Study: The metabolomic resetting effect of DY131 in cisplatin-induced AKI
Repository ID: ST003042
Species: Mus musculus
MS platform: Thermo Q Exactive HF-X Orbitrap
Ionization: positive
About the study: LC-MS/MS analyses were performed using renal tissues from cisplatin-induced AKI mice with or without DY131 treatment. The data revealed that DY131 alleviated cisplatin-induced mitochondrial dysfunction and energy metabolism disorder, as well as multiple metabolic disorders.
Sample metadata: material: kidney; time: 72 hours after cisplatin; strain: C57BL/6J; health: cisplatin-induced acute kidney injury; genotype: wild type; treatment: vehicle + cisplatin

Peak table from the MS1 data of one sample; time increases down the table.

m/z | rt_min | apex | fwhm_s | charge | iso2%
189.1 | 7.20 | 1.3e5 | 4 | - | -
109.1 | 7.20 | 1.0e5 | 45 | - | -
375.1 | 7.20 | 1.0e5 | 6 | - | -
354.2 | 7.20 | 4.5e4 | 4 | - | -
238.2 | 7.20 | 3.7e4 | 8 | - | -
197.1 | 7.20 | 2.8e4 | 19 | - | -
207.2 | 7.20 | 2.3e4 | 12 | - | -
249.1 | 7.21 | 2.7e5 | 5 | - | -
95.1 | 7.21 | 1.4e5 | 22 | - | -
492.0 | 7.21 | 9.9e4 | 4 | - | -
266.1 | 7.21 | 6.7e4 | 7 | - | -
74.1 | 7.21 | 3.2e4 | 20 | - | -
408.1 | 7.24 | 5.5e4 | 4 | - | -
236.1 | 7.24 | 4.4e4 | 7 | - | -
359.1 | 7.24 | 3.8e4 | 18 | - | -
213.1 | 7.26 | 3.6e5 | 7 | - | -
338.1 | 7.26 | 1.7e5 | 6 | - | -
191.1 | 7.26 | 8.9e4 | 5 | - | -
839.1 | 7.26 | 4.2e4 | 8 | - | -
139.1 | 7.26 | 4.2e4 | 7 | - | -
270.1 | 7.26 | 3.6e4 | 4 | - | -
352.2 | 7.28 | 3.3e5 | 6 | - | -
285.1 | 7.28 | 2.3e5 | 7 | 1 | -
314.1 | 7.28 | 1.9e5 | 4 | - | -
428.0 | 7.28 | 1.1e5 | 5 | - | -
340.1 | 7.28 | 2.6e4 | 7 | - | -
566.1 | 7.28 | 2.1e4 | 6 | - | -
298.1 | 7.29 | 2.7e5 | 5 | - | -
288.2 | 7.29 | 9.8e4 | 7 | - | -
344.1 | 7.29 | 5.5e4 | 8 | - | -
235.1 | 7.29 | 4.9e4 | 7 | - | -
300.0 | 7.29 | 4.8e4 | 6 | - | -
544.1 | 7.29 | 3.3e4 | 5 | - | -
181.2 | 7.29 | 2.6e4 | 27 | - | -
249.1 | 7.31 | 3.3e5 | 5 | - | -
251.1 | 7.31 | 6.1e4 | 5 | - | -
451.1 | 7.31 | 5.4e4 | 8 | - | -
342.2 | 7.31 | 3.9e4 | 6 | - | -
167.1 | 7.31 | 3.1e4 | 48 | - | -
271.1 | 7.31 | 2.9e4 | 25 | - | -
328.2 | 7.31 | 2.7e4 | 9 | - | -
317.2 | 7.31 | 2.5e4 | 7 | - | -
536.2 | 7.31 | 2.2e4 | 7 | - | -
332.1 | 7.32 | 5.2e4 | 9 | - | -
397.1 | 7.32 | 2.8e4 | 10 | - | -
195.1 | 7.32 | 2.4e4 | 14 | - | -
584.2 | 7.32 | 1.9e4 | 8 | - | -
309.1 | 7.34 | 9.2e4 | 7 | - | -
331.1 | 7.34 | 6.7e4 | 5 | - | -
177.0 | 7.34 | 4.9e4 | 8 | - | -
210.1 | 7.34 | 3.7e4 | 5 | - | -
141.1 | 7.35 | 1.7e5 | 130 | - | -
190.1 | 7.35 | 5.9e4 | 5 | - | -
373.1 | 7.35 | 4.1e4 | 6 | - | -
198.1 | 7.35 | 2.0e4 | 10 | - | -
363.1 | 7.37 | 8.7e4 | 4 | - | -
305.1 | 7.37 | 6.4e4 | 11 | - | -
360.1 | 7.37 | 4.9e4 | 3 | - | -
166.1 | 7.37 | 4.8e4 | 35 | - | -
221.1 | 7.37 | 3.5e4 | 11 | - | -
318.1 | 7.37 | 3.2e4 | 14 | - | -
244.1 | 7.37 | 3.0e4 | 15 | - | -
78.4 | 7.37 | 1.1e4 | 9 | - | -
276.1 | 7.39 | 2.7e5 | 7 | - | -
142.0 | 7.39 | 2.6e5 | 5 | - | -
575.1 | 7.39 | 1.0e5 | 4 | - | -
284.2 | 7.39 | 8.4e4 | 13 | - | -
108.1 | 7.39 | 7.9e4 | 33 | - | -
299.2 | 7.39 | 7.0e4 | 15 | - | -
159.1 | 7.39 | 6.9e4 | 7 | - | -
552.2 | 7.39 | 3.9e4 | 6 | - | -
278.1 | 7.39 | 3.8e4 | 4 | - | -
150.1 | 7.39 | 2.0e4 | 24 | - | -
208.2 | 7.40 | 3.0e5 | 33 | - | -
582.1 | 7.40 | 1.9e5 | 4 | - | -
365.2 | 7.40 | 1.8e5 | 7 | 1 | -
403.2 | 7.40 | 1.2e5 | 4 | - | -
287.1 | 7.40 | 3.1e4 | 9 | - | -
81.0 | 7.40 | 3.1e4 | 31 | - | -
295.1 | 7.40 | 3.0e4 | 7 | - | -
238.2 | 7.40 | 2.6e4 | 19 | - | -
143.1 | 7.42 | 1.8e5 | 28 | - | -
238.1 | 7.42 | 8.2e4 | 6 | - | -
361.2 | 7.42 | 7.8e4 | 4 | - | -
191.1 | 7.42 | 6.6e4 | 10 | - | -
256.3 | 7.42 | 6.1e4 | 13 | - | -
381.1 | 7.42 | 3.8e4 | 4 | - | -
103.1 | 7.42 | 1.7e4 | 7 | - | -
379.1 | 7.42 | 1.6e4 | 8 | - | -
810.1 | 7.43 | 8.4e4 | 5 | - | -
388.2 | 7.43 | 5.2e4 | 7 | - | -
180.1 | 7.43 | 3.0e4 | 14 | - | -
531.1 | 7.43 | 1.7e4 | 7 | - | -
326.2 | 7.43 | 1.4e4 | 9 | - | -
285.1 | 7.45 | 3.8e5 | 6 | - | -
500.1 | 7.45 | 1.8e5 | 7 | 1 | -
227.2 | 7.45 | 3.6e4 | 9 | - | -
281.1 | 7.45 | 3.0e4 | 4 | - | -
289.2 | 7.46 | 2.2e5 | 4 | - | -
389.2 | 7.46 | 1.0e5 | 4 | - | -
358.1 | 7.46 | 5.0e4 | 6 | - | -
74.0 | 7.46 | 3.2e4 | 5 | - | -
518.1 | 7.46 | 2.5e4 | 7 | - | -
82.1 | 7.46 | 1.6e4 | 21 | - | -
310.2 | 7.48 | 3.6e5 | 7 | 1 | -
225.2 | 7.48 | 1.1e5 | 7 | - | -
530.1 | 7.48 | 8.0e4 | 11 | - | -
467.0 | 7.48 | 7.7e4 | 8 | - | -
328.2 | 7.48 | 3.5e4 | 13 | - | -
408.2 | 7.48 | 2.1e4 | 9 | - | -
264.0 | 7.50 | 3.2e5 | 4 | - | -
370.1 | 7.50 | 2.6e5 | 5 | - | -
184.1 | 7.50 | 2.0e5 | 6 | - | -
255.1 | 7.50 | 2.0e5 | 6 | - | -
412.1 | 7.50 | 1.3e5 | 3 | - | -
338.1 | 7.50 | 1.0e5 | 9 | - | -
380.1 | 7.50 | 8.7e4 | 4 | - | -
223.1 | 7.50 | 8.7e4 | 7 | - | -
559.1 | 7.50 | 7.4e4 | 4 | - | -
485.1 | 7.50 | 5.0e4 | 5 | - | -
303.1 | 7.50 | 4.1e4 | 11 | - | -
450.1 | 7.50 | 3.1e4 | 8 | - | -
179.1 | 7.50 | 2.2e4 | 16 | - | -
426.0 | 7.51 | 3.1e5 | 6 | - | -
468.1 | 7.51 | 1.7e5 | 5 | 1 | -
282.1 | 7.51 | 1.2e5 | 4 | - | -
269.1 | 7.51 | 3.4e4 | 8 | - | -
207.1 | 7.51 | 2.7e4 | 10 | - | -
192.1 | 7.51 | 2.0e4 | 6 | - | -
298.1 | 7.53 | 2.5e5 | 4 | - | -
369.0 | 7.53 | 5.5e4 | 6 | - | -
178.0 | 7.53 | 4.4e4 | 5 | - | -
272.0 | 7.53 | 3.9e4 | 28 | - | -
234.1 | 7.53 | 3.9e4 | 6 | - | -
161.1 | 7.53 | 2.5e4 | 12 | - | -
119.1 | 7.53 | 1.7e4 | 9 | - | -
332.1 | 7.54 | 3.5e5 | 5 | - | -
256.3 | 7.54 | 5.3e4 | 9 | - | -
218.1 | 7.54 | 4.4e4 | 7 | - | -
179.1 | 7.54 | 2.2e4 | 24 | - | -
197.1 | 7.54 | 1.6e4 | 31 | - | -
195.0 | 7.56 | 3.3e5 | 5 | - | -
168.1 | 7.56 | 2.5e5 | 6 | - | -
345.0 | 7.56 | 2.5e5 | 5 | 1 | -
405.0 | 7.56 | 1.5e5 | 4 | - | -
625.1 | 7.56 | 1.1e5 | 4 | - | -
257.0 | 7.56 | 9.6e4 | 6 | - | -
304.0 | 7.56 | 9.4e4 | 6 | - | -
190.1 | 7.56 | 9.2e4 | 4 | - | -
133.0 | 7.56 | 7.6e4 | 11 | - | -
214.1 | 7.56 | 6.1e4 | 6 | - | -
260.0 | 7.56 | 5.2e4 | 6 | - | -
848.1 | 7.56 | 4.8e4 | 4 | - | -
80.0 | 7.56 | 3.7e4 | 18 | - | -
422.0 | 7.56 | 3.5e4 | 6 | - | -
211.0 | 7.56 | 3.3e4 | 8 | - | -
367.0 | 7.56 | 2.5e4 | 4 | - | -
955.2 | 7.56 | 2.3e4 | 4 | - | -
96.0 | 7.57 | 3.9e5 | 5 | - | -
126.1 | 7.57 | 2.4e5 | 6 | - | -
288.3 | 7.57 | 2.0e5 | 13 | - | -
630.1 | 7.57 | 1.7e5 | 4 | - | -
427.0 | 7.57 | 8.6e4 | 8 | - | -
508.1 | 7.57 | 7.0e4 | 6 | - | -
127.1 | 7.57 | 6.3e4 | 5 | - | -
251.0 | 7.57 | 4.9e4 | 7 | - | -
498.1 | 7.57 | 4.8e4 | 4 | - | -
652.0 | 7.57 | 2.8e4 | 4 | - | -
311.2 | 7.57 | 1.4e4 | 7 | - | -
353.1 | 7.59 | 4.6e4 | 8 | - | -
199.2 | 7.59 | 3.4e4 | 39 | - | -
308.1 | 7.59 | 3.1e4 | 13 | - | -
384.1 | 7.59 | 3.0e4 | 11 | - | -
261.1 | 7.61 | 2.1e5 | 5 | - | -
361.1 | 7.62 | 3.6e5 | 6 | 1 | -
364.1 | 7.62 | 2.3e5 | 6 | - | -
310.1 | 7.62 | 1.0e5 | 14 | - | -
234.1 | 7.62 | 6.4e4 | 4 | - | -
382.1 | 7.62 | 5.4e4 | 5 | - | -
439.0 | 7.62 | 1.7e4 | 7 | - | -
182.1 | 7.64 | 1.7e5 | 5 | - | -
292.1 | 7.64 | 5.4e4 | 14 | - | -
359.0 | 7.64 | 4.6e4 | 4 | - | -
280.2 | 7.64 | 1.4e4 | 5 | - | -
335.1 | 7.65 | 1.6e5 | 4 | - | -
338.1 | 7.65 | 1.1e5 | 5 | - | -
219.1 | 7.65 | 4.0e4 | 7 | - | -
287.1 | 7.65 | 3.6e4 | 8 | - | -
200.1 | 7.65 | 3.4e4 | 28 | - | -
232.1 | 7.65 | 3.2e4 | 5 | - | -
253.0 | 7.67 | 2.4e4 | 7 | - | -
324.2 | 7.67 | 2.1e4 | 8 | - | -
233.1 | 7.68 | 1.0e5 | 6 | - | -
369.0 | 7.68 | 5.3e4 | 7 | - | -
493.1 | 7.68 | 4.7e4 | 22 | - | -
436.1 | 7.68 | 2.9e4 | 10 | - | -
325.0 | 7.70 | 2.2e5 | 5 | 1 | 15
319.1 | 7.70 | 1.4e5 | 6 | - | -
284.2 | 7.70 | 6.6e4 | 42 | - | -
328.2 | 7.70 | 3.3e4 | 27 | - | -
